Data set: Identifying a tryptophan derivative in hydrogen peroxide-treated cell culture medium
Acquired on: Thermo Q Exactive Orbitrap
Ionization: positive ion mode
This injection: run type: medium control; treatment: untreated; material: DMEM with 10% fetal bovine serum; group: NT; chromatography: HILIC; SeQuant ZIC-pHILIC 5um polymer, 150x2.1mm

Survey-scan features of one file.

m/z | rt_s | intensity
129.3566 | 1477 | 6.8e4
226.1907 | 1477 | 6.7e4
186.9350 | 1477 | 6.5e4
446.6729 | 1477 | 4.6e4
78.0319 | 1477 | 4.5e4
218.1533 | 1477 | 4.4e4
69.8122 | 1477 | 3.5e4
748.3299 | 1479 | 3.2e5
605.7910 | 1479 | 3.1e5
190.9533 | 1479 | 2.6e5
844.7735 | 1479 | 2.5e5
917.7635 | 1479 | 1.8e5
644.3384 | 1479 | 1.7e5
896.2834 | 1479 | 1.7e5
297.0087 | 1479 | 1.6e5
359.2390 | 1479 | 1.6e5
319.0012 | 1479 | 1.5e5
381.0324 | 1479 | 1.3e5
235.1127 | 1479 | 1.2e5
169.0648 | 1479 | 1.2e5
340.9937 | 1479 | 1.1e5
740.7828 | 1479 | 1.1e5
815.7474 | 1479 | 1.0e5
678.7682 | 1479 | 1.0e5
234.7201 | 1479 | 9.8e4
186.9560 | 1479 | 9.6e4
572.8052 | 1479 | 9.2e4
168.8255 | 1479 | 9.1e4
254.9318 | 1479 | 8.0e4
580.8660 | 1479 | 7.5e4
904.7682 | 1479 | 7.0e4
981.7362 | 1479 | 6.6e4
700.7644 | 1479 | 6.3e4
795.7382 | 1479 | 6.0e4
251.9433 | 1479 | 5.9e4
571.3474 | 1479 | 5.2e4
88.3559 | 1479 | 5.1e4
447.3466 | 1479 | 4.6e4
422.8690 | 1479 | 4.6e4
142.9665 | 1479 | 4.5e4
81.3416 | 1479 | 4.2e4
101.6471 | 1479 | 3.9e4
528.8861 | 1481 | 3.6e5
999.7740 | 1481 | 3.2e5
634.8181 | 1481 | 2.9e5
209.9718 | 1481 | 2.9e5
497.8541 | 1481 | 2.8e5
698.7662 | 1481 | 2.8e5
466.8410 | 1481 | 2.5e5
826.7372 | 1481 | 2.5e5
506.8726 | 1481 | 2.5e5
833.7825 | 1481 | 2.4e5
274.8284 | 1481 | 2.4e5
832.3121 | 1481 | 2.4e5
561.8275 | 1481 | 2.4e5
791.7920 | 1481 | 2.3e5
274.9936 | 1481 | 2.3e5
718.8010 | 1481 | 2.1e5
622.3563 | 1481 | 2.1e5
550.8364 | 1481 | 2.1e5
875.7738 | 1481 | 2.0e5
667.7913 | 1481 | 1.9e5
886.7646 | 1481 | 1.7e5
129.0069 | 1481 | 1.7e5
687.8009 | 1481 | 1.7e5
645.8091 | 1481 | 1.6e5
916.2928 | 1481 | 1.6e5
413.8588 | 1481 | 1.6e5
771.7824 | 1481 | 1.6e5
129.0592 | 1481 | 1.5e5
477.8453 | 1481 | 1.5e5
709.7823 | 1481 | 1.5e5
781.3016 | 1481 | 1.3e5
813.7727 | 1481 | 1.3e5
897.7552 | 1481 | 1.3e5
519.8237 | 1481 | 1.2e5
549.3656 | 1481 | 1.2e5
319.0044 | 1481 | 1.2e5
318.7978 | 1481 | 1.2e5
340.9973 | 1481 | 9.4e4
835.7549 | 1481 | 8.8e4
128.5484 | 1481 | 8.3e4
488.8423 | 1481 | 8.2e4
560.3563 | 1481 | 8.2e4
876.2740 | 1481 | 8.2e4
128.8499 | 1481 | 8.0e4
970.7472 | 1481 | 7.5e4
708.3109 | 1481 | 6.9e4
866.7300 | 1481 | 6.7e4
105.9878 | 1481 | 6.3e4
527.1029 | 1481 | 6.1e4
919.7370 | 1481 | 6.0e4
128.8555 | 1481 | 6.0e4
635.3206 | 1481 | 6.0e4
540.3476 | 1481 | 5.8e4
186.9364 | 1481 | 5.8e4
677.3105 | 1481 | 5.1e4
549.0963 | 1481 | 5.0e4
487.0599 | 1481 | 4.8e4
78.2670 | 1481 | 4.8e4
226.9037 | 1481 | 4.3e4
979.7644 | 1483 | 3.6e5
764.7372 | 1483 | 3.5e5
528.8544 | 1483 | 3.5e5
717.3297 | 1483 | 3.5e5
759.3205 | 1483 | 3.4e5
675.3386 | 1483 | 3.3e5
843.3024 | 1483 | 3.3e5
948.7642 | 1483 | 3.3e5
928.7557 | 1483 | 3.1e5
927.2851 | 1483 | 3.0e5
885.2936 | 1483 | 3.0e5
749.8003 | 1483 | 2.7e5
104.0086 | 1483 | 2.7e5
147.9977 | 1483 | 2.7e5
539.8453 | 1483 | 2.6e5
519.8361 | 1483 | 2.5e5
790.3206 | 1483 | 2.4e5
866.7549 | 1483 | 2.3e5
770.3108 | 1483 | 2.2e5
742.7552 | 1483 | 2.2e5
729.7913 | 1483 | 2.1e5
404.8854 | 1483 | 2.1e5
603.8186 | 1483 | 2.1e5
475.8723 | 1483 | 2.0e5
466.8541 | 1483 | 2.0e5
938.2753 | 1483 | 2.0e5
583.8089 | 1483 | 2.0e5
812.3025 | 1483 | 2.0e5
625.7870 | 1483 | 1.7e5
625.8006 | 1483 | 1.7e5
102.9745 | 1483 | 1.7e5
950.7371 | 1483 | 1.7e5
393.8627 | 1483 | 1.6e5
980.2668 | 1483 | 1.5e5
958.2843 | 1483 | 1.5e5
495.8817 | 1483 | 1.4e5
932.7010 | 1483 | 1.3e5
855.7644 | 1483 | 1.3e5
711.7555 | 1483 | 1.3e5
739.3107 | 1483 | 1.3e5
455.8630 | 1483 | 1.2e5
823.2934 | 1483 | 1.2e5
949.2667 | 1483 | 1.2e5
317.9150 | 1483 | 1.2e5
624.3293 | 1483 | 1.1e5
762.7640 | 1483 | 1.1e5
820.8179 | 1483 | 1.0e5
572.8185 | 1483 | 1.0e5
697.3203 | 1483 | 1.0e5
865.2838 | 1483 | 9.9e4
824.7638 | 1483 | 9.8e4
939.7458 | 1483 | 9.2e4
628.3194 | 1483 | 9.1e4
907.2742 | 1483 | 8.6e4
593.3291 | 1483 | 7.9e4
353.4286 | 1483 | 6.9e4
279.2506 | 1483 | 6.9e4
529.3557 | 1483 | 6.8e4
548.6310 | 1483 | 5.6e4
527.0981 | 1483 | 5.5e4
465.0625 | 1483 | 5.4e4
212.8788 | 1483 | 4.6e4
106.9918 | 1483 | 4.4e4
252.8543 | 1483 | 4.1e4
537.8728 | 1485 | 3.4e5
517.8636 | 1485 | 3.1e5
435.8539 | 1485 | 2.4e5
686.3293 | 1485 | 2.3e5
728.3201 | 1485 | 2.2e5
591.3564 | 1485 | 1.8e5
969.2747 | 1485 | 1.8e5
874.3033 | 1485 | 1.6e5
954.6830 | 1485 | 1.3e5
413.8720 | 1485 | 1.2e5
655.3296 | 1485 | 1.1e5
908.7463 | 1485 | 1.0e5
848.7179 | 1485 | 7.6e4
837.7277 | 1485 | 7.4e4
941.7187 | 1485 | 7.1e4
568.8723 | 1485 | 7.0e4
402.7365 | 1485 | 7.0e4
877.7459 | 1485 | 6.7e4
918.2651 | 1485 | 6.5e4
226.1925 | 1485 | 6.2e4
464.6996 | 1485 | 6.0e4
115.4038 | 1485 | 5.9e4
157.0785 | 1485 | 5.3e4
88.3562 | 1485 | 5.3e4
210.9419 | 1485 | 5.0e4
125.0822 | 1485 | 4.9e4
422.8900 | 1485 | 4.6e4
656.8005 | 1488 | 2.4e5
381.0356 | 1488 | 9.3e4
499.8268 | 1490 | 2.4e5
129.0061 | 1490 | 1.8e5
129.3600 | 1490 | 7.3e4
214.9393 | 1490 | 6.9e4
128.5518 | 1490 | 6.4e4
542.3200 | 1490 | 5.8e4
